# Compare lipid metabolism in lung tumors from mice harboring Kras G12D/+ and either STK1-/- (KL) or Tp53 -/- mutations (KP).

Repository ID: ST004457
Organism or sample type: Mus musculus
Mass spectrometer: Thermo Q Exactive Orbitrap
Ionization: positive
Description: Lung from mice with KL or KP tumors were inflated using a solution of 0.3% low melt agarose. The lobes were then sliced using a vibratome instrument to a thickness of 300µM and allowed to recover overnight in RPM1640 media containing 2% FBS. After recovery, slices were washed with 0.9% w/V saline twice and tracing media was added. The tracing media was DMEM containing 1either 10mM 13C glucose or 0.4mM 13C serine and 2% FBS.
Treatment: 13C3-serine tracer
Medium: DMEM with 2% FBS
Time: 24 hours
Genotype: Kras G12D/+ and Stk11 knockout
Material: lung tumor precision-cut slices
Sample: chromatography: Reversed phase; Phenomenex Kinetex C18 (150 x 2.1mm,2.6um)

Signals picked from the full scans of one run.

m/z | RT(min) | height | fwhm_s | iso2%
433.331 | 5.46 | 1.6e6 | 5 | 4
702.500 | 5.47 | 6.8e5 | 7 | 7
317.209 | 5.55 | 5.8e5 | 7 | -
734.526 | 5.57 | 8.4e5 | 6 | 10
344.280 | 5.58 | 8.2e5 | 4 | -
319.224 | 5.59 | 3.9e6 | 4 | -
446.241 | 5.60 | 1.3e6 | 3 | -
409.175 | 5.60 | 9.7e5 | 3 | -
387.193 | 5.60 | 7.1e6 | 5 | 2
295.227 | 5.60 | 1.3e6 | 11 | -
277.216 | 5.60 | 1.2e6 | 10 | -
690.499 | 5.60 | 1.1e6 | 5 | 7
381.251 | 5.60 | 1.1e6 | 4 | -
326.199 | 5.60 | 8.7e5 | 5 | 10
402.343 | 5.61 | 1.6e6 | 3 | -
321.240 | 5.61 | 5.8e5 | 4 | -
646.473 | 5.63 | 1.3e6 | 6 | 10
685.583 | 5.66 | 1.3e6 | 5 | 11
357.311 | 5.66 | 6.3e5 | 9 | -
602.447 | 5.67 | 1.8e6 | 5 | 6
311.126 | 5.67 | 1.7e6 | 7 | -
289.180 | 5.67 | 1.0e6 | 11 | -
332.279 | 5.67 | 8.1e5 | 8 | -
594.160 | 5.68 | 6.7e5 | 5 | -
270.315 | 5.69 | 2.0e6 | 8 | -
309.206 | 5.70 | 7.5e5 | 5 | -
558.421 | 5.71 | 2.0e6 | 5 | 6
253.216 | 5.72 | 2.8e6 | 8 | -
271.274 | 5.72 | 2.2e6 | 10 | -
293.209 | 5.73 | 3.9e6 | 7 | 4
288.253 | 5.73 | 1.9e6 | 7 | -
327.232 | 5.73 | 1.4e6 | 8 | -
294.206 | 5.74 | 9.9e5 | 5 | -
514.395 | 5.74 | 2.0e6 | 6 | 5
303.232 | 5.79 | 4.9e6 | 6 | 2
343.225 | 5.79 | 2.2e6 | 5 | -
470.369 | 5.79 | 2.0e6 | 6 | 4
327.078 | 5.81 | 1.2e6 | 6 | -
572.436 | 5.81 | 6.3e5 | 8 | -
279.195 | 5.83 | 1.1e6 | 10 | -
328.215 | 5.84 | 1.9e6 | 5 | 7
426.342 | 5.84 | 1.7e6 | 6 | 6
355.152 | 5.85 | 1.9e6 | 5 | -
323.267 | 5.85 | 1.8e6 | 6 | -
616.176 | 5.86 | 8.2e5 | 12 | -
528.410 | 5.87 | 8.7e5 | 8 | -
748.541 | 5.88 | 1.2e6 | 6 | -
291.195 | 5.88 | 4.4e6 | 5 | -
331.188 | 5.88 | 1.1e6 | 4 | -
644.494 | 5.88 | 9.1e5 | 5 | -
724.451 | 5.88 | 6.2e5 | 5 | -
430.888 | 5.89 | 2.7e6 | 5 | 82
428.891 | 5.89 | 1.4e6 | 5 | -
382.316 | 5.89 | 1.3e6 | 6 | 6
434.882 | 5.89 | 8.7e5 | 5 | 24
329.247 | 5.89 | 6.6e5 | 7 | -
600.468 | 5.90 | 1.8e6 | 5 | 7
355.284 | 5.90 | 1.6e6 | 9 | -
680.425 | 5.90 | 9.7e5 | 5 | -
305.247 | 5.91 | 1.5e6 | 6 | -
355.215 | 5.92 | 7.2e6 | 5 | 4
292.284 | 5.92 | 5.0e6 | 5 | -
377.197 | 5.92 | 3.7e6 | 5 | 4
556.442 | 5.92 | 3.4e6 | 5 | 6
704.515 | 5.92 | 2.4e6 | 5 | 9
297.241 | 5.92 | 2.3e6 | 5 | -
372.241 | 5.92 | 2.1e6 | 5 | 5
399.179 | 5.92 | 1.5e6 | 6 | -
636.398 | 5.92 | 1.4e6 | 5 | 6
484.384 | 5.92 | 9.8e5 | 7 | -
304.300 | 5.93 | 7.2e6 | 8 | 3
512.416 | 5.93 | 6.1e6 | 5 | 4
592.372 | 5.93 | 1.9e6 | 5 | -
490.293 | 5.93 | 1.4e6 | 5 | -
548.346 | 5.94 | 3.1e6 | 5 | 4
473.345 | 5.94 | 1.4e6 | 5 | -
517.371 | 5.94 | 6.2e5 | 5 | -
421.223 | 5.94 | 6.3e6 | 5 | 5
429.318 | 5.94 | 2.6e6 | 5 | -
443.205 | 5.94 | 1.5e6 | 5 | -
399.241 | 5.94 | 1.5e6 | 5 | -
407.337 | 5.94 | 1.4e6 | 5 | -
341.266 | 5.94 | 1.1e6 | 5 | -
321.263 | 5.94 | 1.1e6 | 6 | -
480.271 | 5.94 | 9.3e5 | 6 | -
443.267 | 5.94 | 7.0e5 | 5 | -
338.290 | 5.94 | 5.9e5 | 6 | -
363.310 | 5.95 | 6.3e6 | 5 | 2
465.249 | 5.95 | 3.6e6 | 5 | 5
660.489 | 5.95 | 3.2e6 | 5 | 7
385.292 | 5.95 | 1.4e6 | 5 | -
524.298 | 5.95 | 7.8e5 | 5 | -
487.231 | 5.95 | 7.2e5 | 5 | -
341.305 | 5.97 | 9.4e5 | 24 | -
440.358 | 5.97 | 8.9e5 | 8 | -
311.258 | 5.98 | 1.0e6 | 7 | -
299.258 | 5.99 | 1.2e6 | 29 | -
343.154 | 5.99 | 9.5e5 | 6 | -
616.463 | 6.00 | 3.4e6 | 5 | 6
437.374 | 6.00 | 1.9e6 | 5 | -
365.136 | 6.00 | 7.0e5 | 6 | -
277.237 | 6.01 | 1.6e6 | 6 | -
269.247 | 6.02 | 1.4e6 | 6 | -
396.332 | 6.02 | 7.9e5 | 8 | -
335.165 | 6.03 | 1.2e6 | 6 | -
572.437 | 6.04 | 3.6e6 | 5 | 5
288.253 | 6.04 | 1.9e6 | 5 | -
274.274 | 6.04 | 1.5e6 | 7 | -
357.147 | 6.04 | 9.3e5 | 8 | -
466.293 | 6.04 | 7.7e5 | 10 | -
490.293 | 6.05 | 3.7e6 | 5 | 4
297.242 | 6.05 | 7.6e5 | 22 | -
343.227 | 6.08 | 2.4e6 | 5 | -
365.209 | 6.08 | 1.4e6 | 5 | -
440.268 | 6.08 | 6.3e5 | 5 | -
528.411 | 6.09 | 3.8e6 | 5 | 5
299.269 | 6.10 | 6.1e5 | 8 | -
307.263 | 6.12 | 8.5e5 | 6 | -
304.290 | 6.12 | 8.3e5 | 6 | -
492.308 | 6.13 | 1.2e6 | 5 | -
586.301 | 6.13 | 6.6e5 | 5 | -
546.309 | 6.14 | 2.1e6 | 5 | 4
564.319 | 6.14 | 8.3e5 | 5 | -
484.384 | 6.15 | 3.7e6 | 6 | 6
321.240 | 6.15 | 7.5e5 | 29 | -
489.298 | 6.15 | 2.8e6 | 6 | 3
327.232 | 6.15 | 7.8e5 | 6 | -
291.253 | 6.15 | 7.8e5 | 9 | -
355.224 | 6.18 | 1.5e6 | 6 | -
417.336 | 6.20 | 2.4e6 | 5 | 4
331.263 | 6.20 | 7.2e5 | 6 | -
440.358 | 6.21 | 3.4e6 | 6 | 3
421.232 | 6.21 | 1.1e6 | 6 | -
337.273 | 6.22 | 3.7e6 | 6 | 3
289.154 | 6.22 | 2.1e6 | 6 | -
509.287 | 6.22 | 1.3e6 | 5 | -
533.336 | 6.22 | 1.0e6 | 5 | -
531.269 | 6.22 | 9.2e5 | 5 | -
652.382 | 6.22 | 7.3e5 | 7 | -
444.310 | 6.22 | 6.7e5 | 5 | -
383.204 | 6.22 | 1.4e6 | 6 | -
361.222 | 6.23 | 4.8e6 | 6 | 2
313.143 | 6.23 | 2.2e6 | 6 | -
259.154 | 6.23 | 1.2e6 | 5 | -
335.125 | 6.23 | 1.0e6 | 5 | -
666.397 | 6.23 | 7.7e5 | 7 | -
385.273 | 6.24 | 1.7e6 | 5 | -
361.273 | 6.24 | 1.3e6 | 6 | -
498.285 | 6.24 | 1.1e6 | 5 | -
440.282 | 6.24 | 9.8e5 | 5 | -
627.292 | 6.24 | 8.2e5 | 5 | -
621.303 | 6.24 | 7.5e5 | 5 | -
458.292 | 6.25 | 2.3e6 | 5 | -
476.303 | 6.25 | 1.9e6 | 5 | -
603.292 | 6.25 | 1.2e6 | 5 | 8
304.289 | 6.25 | 1.0e6 | 5 | -
718.531 | 6.26 | 1.0e6 | 5 | 9
492.308 | 6.27 | 3.8e6 | 6 | 4
396.332 | 6.27 | 2.8e6 | 5 | -
573.292 | 6.27 | 7.1e5 | 6 | -
339.157 | 6.27 | 7.1e5 | 5 | -
546.282 | 6.27 | 6.0e5 | 6 | -
490.290 | 6.29 | 4.7e6 | 5 | -
330.264 | 6.29 | 6.6e5 | 6 | -
379.305 | 6.29 | 6.0e5 | 6 | -
279.159 | 6.29 | 7.1e6 | 6 | 1
301.141 | 6.29 | 3.9e6 | 6 | -
273.185 | 6.29 | 3.6e6 | 7 | 2
305.247 | 6.29 | 1.1e6 | 6 | -
281.247 | 6.29 | 8.1e5 | 15 | -
385.306 | 6.30 | 1.6e6 | 5 | -
339.289 | 6.31 | 1.5e6 | 7 | -
680.413 | 6.31 | 6.5e5 | 6 | -
434.236 | 6.31 | 6.3e5 | 5 | -
618.337 | 6.31 | 5.9e5 | 5 | -
596.355 | 6.32 | 6.8e6 | 5 | 6
674.504 | 6.32 | 1.8e6 | 6 | 9
298.347 | 6.33 | 6.0e6 | 8 | 2
349.180 | 6.33 | 8.7e5 | 8 | -
335.279 | 6.34 | 1.7e6 | 5 | -
352.305 | 6.34 | 1.3e6 | 5 | -
708.444 | 6.34 | 6.3e5 | 5 | -
509.287 | 6.35 | 3.5e6 | 5 | 4
531.269 | 6.35 | 1.3e6 | 5 | -
515.276 | 6.35 | 1.3e6 | 5 | -
539.276 | 6.35 | 3.8e6 | 5 | 5
557.287 | 6.35 | 3.5e6 | 5 | 7
491.276 | 6.35 | 2.8e6 | 5 | 4
579.269 | 6.35 | 1.8e6 | 6 | 6
473.266 | 6.35 | 1.0e6 | 5 | -
610.371 | 6.36 | 5.7e6 | 5 | 6
630.478 | 6.36 | 3.3e6 | 5 | 6
533.287 | 6.36 | 1.2e6 | 5 | -
741.646 | 6.36 | 7.7e5 | 4 | -
430.375 | 6.37 | 1.6e6 | 7 | -
652.418 | 6.38 | 8.6e5 | 5 | 9
409.282 | 6.39 | 6.5e5 | 7 | -
325.237 | 6.40 | 7.0e5 | 7 | -
355.284 | 6.41 | 7.4e5 | 29 | -
586.452 | 6.42 | 3.6e6 | 5 | 6
